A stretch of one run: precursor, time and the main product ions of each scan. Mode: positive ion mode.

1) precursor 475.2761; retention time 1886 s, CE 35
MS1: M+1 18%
213.099 8
227.089 13
231.053 24
249.123 48
328.176 7
356.299 26
362.129 7
369.130 2
400.067 4
439.277 3
457.220 100
458.333 2
465.765 7
466.713 4

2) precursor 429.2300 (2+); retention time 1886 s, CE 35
159.008 3
186.995 9
199.015 4
203.153 2
245.103 100
298.179 2
328.311 2
335.865 3
411.233 4
419.684 8
420.506 3
557.447 6
670.440 41
671.524 9

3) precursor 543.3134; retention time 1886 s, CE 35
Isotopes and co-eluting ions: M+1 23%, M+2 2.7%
227.266 3
230.126 52
231.136 5
244.091 100
245.108 20
314.238 3
331.194 24
332.295 4
343.184 15
344.133 2
397.321 3
468.341 4
525.362 33
526.328 14
535.146 2

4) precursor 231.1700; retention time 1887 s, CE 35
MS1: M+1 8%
71.985 61
85.970 6
131.973 60
185.035 100
202.803 6
213.067 79

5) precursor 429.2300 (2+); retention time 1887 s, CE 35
187.052 5
245.106 100
328.326 3
411.343 2
419.584 5
557.444 2
670.367 24
671.376 7

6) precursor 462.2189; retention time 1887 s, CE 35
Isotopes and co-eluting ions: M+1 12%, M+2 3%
203.101 2
260.150 10
303.088 10
313.090 7
318.238 3
331.082 100
416.174 5
426.160 9
444.164 59
452.829 3

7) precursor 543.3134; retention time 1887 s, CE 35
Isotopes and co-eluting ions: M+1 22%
227.233 5
230.096 45
231.188 6
244.098 100
245.144 22
314.218 4
331.151 21
332.223 4
343.186 15
344.310 5
396.943 3
429.931 3
468.245 4
525.330 30
526.335 17

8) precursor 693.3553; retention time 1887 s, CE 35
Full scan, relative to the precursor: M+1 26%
235.207 4
326.009 2
350.236 100
441.125 2
449.178 3
613.375 3
657.437 6
663.860 3
674.588 7
675.428 26
683.974 9
684.848 4

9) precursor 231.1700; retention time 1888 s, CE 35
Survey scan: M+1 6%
71.903 72
86.023 12
131.982 74
185.052 100
202.771 6
212.979 89

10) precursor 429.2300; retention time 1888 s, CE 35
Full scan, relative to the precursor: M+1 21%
187.033 3
245.065 100
419.724 4

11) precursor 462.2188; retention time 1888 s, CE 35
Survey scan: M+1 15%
203.142 2
260.181 10
303.119 9
313.186 6
331.113 100
416.294 3
426.255 10
444.143 62

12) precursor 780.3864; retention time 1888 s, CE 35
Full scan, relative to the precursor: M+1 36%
225.175 3
243.185 4
332.294 3
419.353 7
437.264 100
536.370 3
675.355 8
744.437 10
762.347 33

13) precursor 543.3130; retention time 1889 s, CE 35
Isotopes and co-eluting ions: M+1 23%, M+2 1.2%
227.168 4
230.115 41
231.080 3
244.099 100
245.129 17
314.289 3
331.179 16
332.178 4
343.220 14
344.188 3
412.329 3
468.237 3
525.339 25
526.326 15
534.939 4

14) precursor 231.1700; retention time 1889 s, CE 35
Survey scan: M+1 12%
71.992 76
85.880 8
132.040 62
185.023 93
213.010 100

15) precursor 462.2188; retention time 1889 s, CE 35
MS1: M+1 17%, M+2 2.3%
260.173 10
303.188 11
313.220 7
331.058 100
398.015 2
416.179 5
426.159 9
444.176 56

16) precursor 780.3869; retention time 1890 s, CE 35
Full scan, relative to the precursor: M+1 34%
225.120 2
243.135 5
332.195 2
419.377 5
437.264 100
675.487 10
744.404 10
762.398 33

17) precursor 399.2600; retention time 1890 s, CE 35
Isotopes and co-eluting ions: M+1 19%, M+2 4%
157.927 20
187.027 70
214.181 45
251.107 26
272.200 22
275.208 40
316.732 55
333.189 47
334.035 24
339.195 90
342.773 61
365.432 23
376.223 83
376.965 33
381.240 52
384.752 26
390.415 100
393.130 78

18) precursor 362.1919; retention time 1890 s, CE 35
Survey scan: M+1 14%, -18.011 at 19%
132.114 5
156.097 3
187.239 3
189.061 4
203.127 3
216.953 4
299.990 3
305.316 3
306.249 3
310.192 4
317.330 3
319.019 6
323.731 4
326.164 11
344.072 100
352.937 34
353.830 8
355.691 10

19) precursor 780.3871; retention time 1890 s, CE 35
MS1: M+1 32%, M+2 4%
224.999 2
243.163 3
332.273 3
419.340 7
437.283 100
536.341 3
675.375 9
744.564 6
762.383 36

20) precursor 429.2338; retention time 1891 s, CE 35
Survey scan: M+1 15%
186.957 2
204.156 7
245.117 100
246.168 13
395.357 2
412.268 5

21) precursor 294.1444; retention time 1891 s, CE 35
276.169 100
277.190 80

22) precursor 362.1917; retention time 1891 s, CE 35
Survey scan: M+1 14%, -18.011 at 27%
131.935 7
189.105 5
199.152 3
212.869 3
217.095 16
230.179 3
231.026 4
243.001 4
252.037 2
280.084 3
305.069 3
305.696 2
326.082 2
330.771 4
343.166 17
344.221 100
352.786 25
356.912 3

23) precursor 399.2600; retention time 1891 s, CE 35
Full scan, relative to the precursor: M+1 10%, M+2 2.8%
168.144 19
199.053 10
214.138 21
251.157 7
268.196 11
286.246 18
296.204 5
311.241 6
312.290 16
328.198 32
331.144 13
342.422 9
353.390 8
354.120 5
381.207 56
382.061 6
382.673 25
389.776 100

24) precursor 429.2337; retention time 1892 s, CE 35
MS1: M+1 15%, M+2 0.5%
204.168 4
245.118 100
246.200 20
412.289 4

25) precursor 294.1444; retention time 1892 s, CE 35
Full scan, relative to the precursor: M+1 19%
235.030 2
276.148 100
277.112 77

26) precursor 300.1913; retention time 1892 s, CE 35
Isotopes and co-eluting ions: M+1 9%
115.941 7
132.033 6
141.040 30
168.989 100
185.091 4
187.120 4
229.189 69
244.310 2
254.127 2
264.071 3
265.193 3
282.162 70
283.085 7

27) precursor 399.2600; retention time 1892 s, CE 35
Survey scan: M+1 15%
158.066 34
172.963 30
187.101 100
210.937 7
235.182 30
268.104 12
282.017 40
286.147 82
310.020 16
312.243 86
320.382 15
327.031 31
327.979 68
350.291 24
363.050 23
369.430 12
381.421 22
382.424 39

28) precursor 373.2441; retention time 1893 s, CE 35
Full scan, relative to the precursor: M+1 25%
129.170 2
130.007 10
146.958 93
156.117 10
167.145 6
194.960 7
199.208 3
201.193 3
212.993 6
223.112 100
227.045 9
241.131 34
242.189 8
260.182 4
355.240 32
356.289 10
361.689 2
364.388 27

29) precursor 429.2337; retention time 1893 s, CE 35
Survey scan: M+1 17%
204.159 3
245.095 100
246.192 15
328.401 9
412.229 3
420.706 2

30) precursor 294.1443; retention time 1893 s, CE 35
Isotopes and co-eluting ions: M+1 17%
235.033 4
276.222 100
277.163 74

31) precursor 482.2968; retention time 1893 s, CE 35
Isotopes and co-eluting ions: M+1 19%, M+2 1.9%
187.203 2
270.128 38
284.207 100
358.728 6
401.308 2
417.259 2
464.155 10
468.404 2
473.000 4

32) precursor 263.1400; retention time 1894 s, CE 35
85.980 26
132.899 4
149.924 100
215.054 8
217.117 25
245.135 16
246.112 2

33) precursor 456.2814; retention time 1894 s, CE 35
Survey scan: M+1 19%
212.795 7
227.163 4
230.138 100
244.082 9
246.999 3
328.113 4
341.182 15
382.801 3
410.408 2
420.235 3
427.726 3
437.444 6
438.271 7
439.453 3
446.128 5
446.989 16

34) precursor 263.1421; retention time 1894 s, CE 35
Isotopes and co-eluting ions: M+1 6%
85.912 27
132.947 4
150.054 100
215.188 8
217.055 25
234.755 2
245.095 21

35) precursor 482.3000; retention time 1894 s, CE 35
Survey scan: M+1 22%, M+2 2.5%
187.094 2
270.153 45
284.124 100
358.092 4
358.773 9
464.412 7
472.843 8
473.805 3

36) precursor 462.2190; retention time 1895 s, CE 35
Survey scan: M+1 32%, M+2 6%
203.165 3
245.088 100
260.158 7
261.158 3
303.109 5
304.109 3
313.203 5
314.106 3
316.256 3
331.075 82
332.121 33
349.292 2
416.263 3
426.110 8
427.252 6
444.200 37
445.244 32
453.963 5

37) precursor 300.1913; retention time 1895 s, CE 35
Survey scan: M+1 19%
115.961 11
132.040 4
140.954 24
168.913 85
185.034 10
229.202 61
237.135 5
247.295 3
253.974 6
264.085 6
265.157 4
282.118 100
283.205 10
291.239 5

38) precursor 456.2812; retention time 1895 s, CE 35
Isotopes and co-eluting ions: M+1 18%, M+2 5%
210.988 41
215.146 82
230.001 85
272.253 42
306.358 51
324.282 52
328.402 53
333.377 67
341.281 100
342.944 36
356.826 99
397.347 74
430.733 63
437.440 35
438.207 89
439.187 94
447.067 100
448.063 46

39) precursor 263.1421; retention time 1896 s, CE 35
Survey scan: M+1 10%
85.993 25
133.015 4
150.031 100
169.039 3
215.182 7
217.053 22
245.037 17

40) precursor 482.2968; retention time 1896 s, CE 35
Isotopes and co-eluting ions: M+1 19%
246.971 3
270.232 45
284.142 100
301.201 3
317.115 2
365.059 2
400.114 2
416.976 2
447.452 2
455.956 2
456.919 3
459.472 2
463.957 7
464.670 7
467.958 5
471.114 3
472.732 15
473.557 7

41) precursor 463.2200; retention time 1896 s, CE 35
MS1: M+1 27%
245.088 100
260.103 3
279.172 2
303.095 3
304.258 2
313.148 2
316.158 3
331.094 31
332.088 21
427.338 4
444.216 17
445.267 23
454.390 3

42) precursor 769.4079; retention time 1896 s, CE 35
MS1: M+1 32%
557.378 100
558.317 62
663.079 2
664.355 3
665.497 2
752.372 2

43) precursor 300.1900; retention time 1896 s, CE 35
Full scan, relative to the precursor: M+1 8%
115.968 12
131.881 3
141.077 20
156.152 3
168.922 71
185.039 4
187.092 3
211.143 3
215.210 4
229.132 56
235.185 3
236.939 8
243.243 3
263.924 14
276.745 4
282.158 100
283.176 7
290.890 6

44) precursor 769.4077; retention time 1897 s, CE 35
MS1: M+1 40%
557.365 100
664.385 2

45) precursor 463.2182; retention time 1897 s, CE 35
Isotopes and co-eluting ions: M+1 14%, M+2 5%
245.132 100
260.190 3
303.077 3
313.228 2
316.182 3
331.137 34
332.215 10
426.351 3
427.284 2
444.260 17
445.271 12

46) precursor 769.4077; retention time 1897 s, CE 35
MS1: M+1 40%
557.370 100
558.305 47

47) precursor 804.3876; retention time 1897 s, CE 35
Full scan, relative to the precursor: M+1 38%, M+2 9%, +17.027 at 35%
244.240 5
354.276 4
372.244 5
462.284 9
498.259 4
515.133 5
516.279 11
526.126 6
533.310 7
543.409 8
544.272 14
558.224 12
561.333 100
633.331 6
658.445 5
785.430 7
786.473 20
787.505 11

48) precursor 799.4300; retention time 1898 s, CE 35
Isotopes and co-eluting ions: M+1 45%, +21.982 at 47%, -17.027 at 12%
313.150 4
412.258 11
537.275 5
554.360 4
558.394 100
584.190 4
585.345 3
608.335 3
635.719 12
636.413 35
653.412 22
662.567 3
781.382 63
782.251 8

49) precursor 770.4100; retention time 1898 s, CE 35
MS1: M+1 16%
557.404 89
558.338 100
665.452 3
752.404 3

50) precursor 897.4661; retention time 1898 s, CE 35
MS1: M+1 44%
685.385 100
751.451 3

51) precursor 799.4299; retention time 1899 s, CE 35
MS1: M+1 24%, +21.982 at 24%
313.118 3
384.271 4
412.280 14
537.302 5
540.193 4
554.437 4
558.324 100
608.230 4
636.310 49
653.333 28
662.373 5
764.405 3
780.870 7
781.502 56
782.631 7

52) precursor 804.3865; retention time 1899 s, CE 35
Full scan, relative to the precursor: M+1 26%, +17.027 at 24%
244.101 5
315.097 4
433.226 4
462.280 15
498.192 4
515.295 8
516.310 8
526.278 9
533.328 9
543.339 18
544.349 17
558.291 13
561.292 100
633.289 6
658.474 6
785.578 6
786.440 17
787.543 6

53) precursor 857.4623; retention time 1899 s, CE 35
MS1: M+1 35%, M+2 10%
332.226 18
429.194 98
430.370 26
557.265 18
628.462 20
640.588 18
641.548 49
644.332 32
669.483 18
670.377 23
744.585 22
759.657 22
812.997 19
819.789 18
821.441 21
838.815 82
839.540 100
840.569 75

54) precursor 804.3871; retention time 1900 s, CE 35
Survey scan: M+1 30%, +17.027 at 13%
244.166 6
354.186 5
427.216 4
462.274 10
498.270 4
515.142 6
516.318 7
526.282 6
533.224 8
543.417 19
544.316 17
558.307 8
561.259 100
633.174 3
634.390 3
658.365 6
786.450 15
787.344 5

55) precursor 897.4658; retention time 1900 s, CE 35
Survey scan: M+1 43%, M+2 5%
685.362 100
751.573 2

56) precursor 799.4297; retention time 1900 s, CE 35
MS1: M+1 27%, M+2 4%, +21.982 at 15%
313.235 5
384.418 3
411.811 3
412.447 7
537.317 3
540.343 3
554.363 5
558.306 100
584.376 3
585.401 3
635.746 6
636.515 39
653.439 24
662.397 2
764.566 2
780.950 10
781.561 60
782.533 5

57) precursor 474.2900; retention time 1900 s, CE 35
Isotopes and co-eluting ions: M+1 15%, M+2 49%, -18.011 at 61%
213.060 3
223.112 6
227.179 3
230.116 11
231.026 8
248.155 27
291.217 2
326.976 4
355.166 33
361.225 3
369.289 3
399.930 2
415.875 2
417.887 2
438.298 4
456.256 100
457.218 5
464.768 8

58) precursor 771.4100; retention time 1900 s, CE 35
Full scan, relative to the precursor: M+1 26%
557.387 42
558.313 100
559.423 68
665.386 2
753.371 4

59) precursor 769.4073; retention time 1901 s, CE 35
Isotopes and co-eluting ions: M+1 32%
557.332 100

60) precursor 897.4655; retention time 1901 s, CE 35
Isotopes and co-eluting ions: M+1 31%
685.396 100
751.549 3

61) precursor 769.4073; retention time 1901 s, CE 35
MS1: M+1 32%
557.337 23
558.344 69
559.435 100
666.370 3
753.317 4
762.156 2

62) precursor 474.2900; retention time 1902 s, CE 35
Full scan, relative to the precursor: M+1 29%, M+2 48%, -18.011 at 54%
223.150 3
227.041 5
230.175 18
231.188 11
248.092 39
327.220 6
343.317 5
355.269 39
361.421 3
369.295 3
417.215 2
437.323 2
438.372 5
445.778 2
456.260 100
457.217 12
464.708 8
465.470 9

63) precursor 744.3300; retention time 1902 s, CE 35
344.276 17
358.279 87
466.244 21
500.288 26
513.556 51
522.501 91
551.203 28
579.199 75
579.901 19
597.364 70
598.459 29
670.466 13
687.520 100
688.490 33
708.268 13
725.513 18
726.406 61
727.317 20

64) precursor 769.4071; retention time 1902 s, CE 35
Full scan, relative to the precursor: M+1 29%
557.382 100
664.438 2

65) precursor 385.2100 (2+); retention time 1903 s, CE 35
213.087 39
234.943 11
279.196 6
332.715 6
335.733 8
367.349 14
372.808 5
376.137 43
377.006 6
455.219 6
460.312 5
472.028 4
492.158 7
535.231 10
539.377 24
556.695 15
557.418 100
664.498 29

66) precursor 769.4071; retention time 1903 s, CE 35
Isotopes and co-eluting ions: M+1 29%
557.410 36
558.331 94
559.351 100
666.531 2
753.395 3

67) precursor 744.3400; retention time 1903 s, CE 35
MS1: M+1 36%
358.223 100
369.191 12
387.192 15
466.197 16
486.251 19
500.275 10
514.025 25
522.544 51
551.271 22
579.266 85
580.325 13
597.381 51
598.524 15
687.518 59
688.472 10
725.736 13
726.418 46
727.458 8

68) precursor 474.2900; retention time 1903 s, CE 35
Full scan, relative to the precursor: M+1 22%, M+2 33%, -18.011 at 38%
213.171 2
223.102 4
226.999 5
230.175 13
231.105 8
248.087 31
327.052 4
355.177 39
361.334 3
438.456 3
456.248 100
457.332 3
464.818 5
465.534 5

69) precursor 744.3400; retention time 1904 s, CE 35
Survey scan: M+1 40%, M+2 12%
358.208 100
369.218 11
387.076 12
466.198 14
486.430 15
500.193 9
513.656 22
522.449 51
551.136 25
579.229 88
580.058 9
597.312 43
598.362 9
687.460 36
688.505 10
708.321 11
725.693 16
726.429 40

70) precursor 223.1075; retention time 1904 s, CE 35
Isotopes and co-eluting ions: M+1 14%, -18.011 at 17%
166.031 61
177.008 100
204.895 49

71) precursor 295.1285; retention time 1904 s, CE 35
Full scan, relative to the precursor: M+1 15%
182.037 15
249.126 3
277.100 100
278.148 3

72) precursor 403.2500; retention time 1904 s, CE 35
184.988 16
201.068 4
219.115 36
239.079 15
244.119 13
254.293 5
272.036 15
280.139 4
283.967 100
286.301 5
290.137 4
314.249 7
328.269 9
367.146 9
377.444 5
385.261 85
386.148 14
394.093 25

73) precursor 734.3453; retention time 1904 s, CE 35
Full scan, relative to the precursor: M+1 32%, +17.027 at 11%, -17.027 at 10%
263.133 59
377.237 15
410.344 15
420.354 13
437.357 20
438.268 19
454.260 16
455.209 62
457.250 14
472.327 22
474.222 17
491.254 74
594.695 13
603.273 24
606.236 24
715.515 29
716.462 91
717.478 100

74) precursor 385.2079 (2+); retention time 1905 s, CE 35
185.199 8
212.513 3
213.115 28
235.135 6
270.237 4
310.300 5
332.799 7
362.527 3
376.224 42
377.276 3
452.311 4
460.423 4
535.470 16
539.399 14
542.894 6
557.339 100
558.206 10
664.376 38

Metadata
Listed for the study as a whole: food metagenome, blank sample
Acquired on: LTQ-FT (Thermo Fisher Scientific)
Sample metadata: food: Natto; organism: food metagenome
Data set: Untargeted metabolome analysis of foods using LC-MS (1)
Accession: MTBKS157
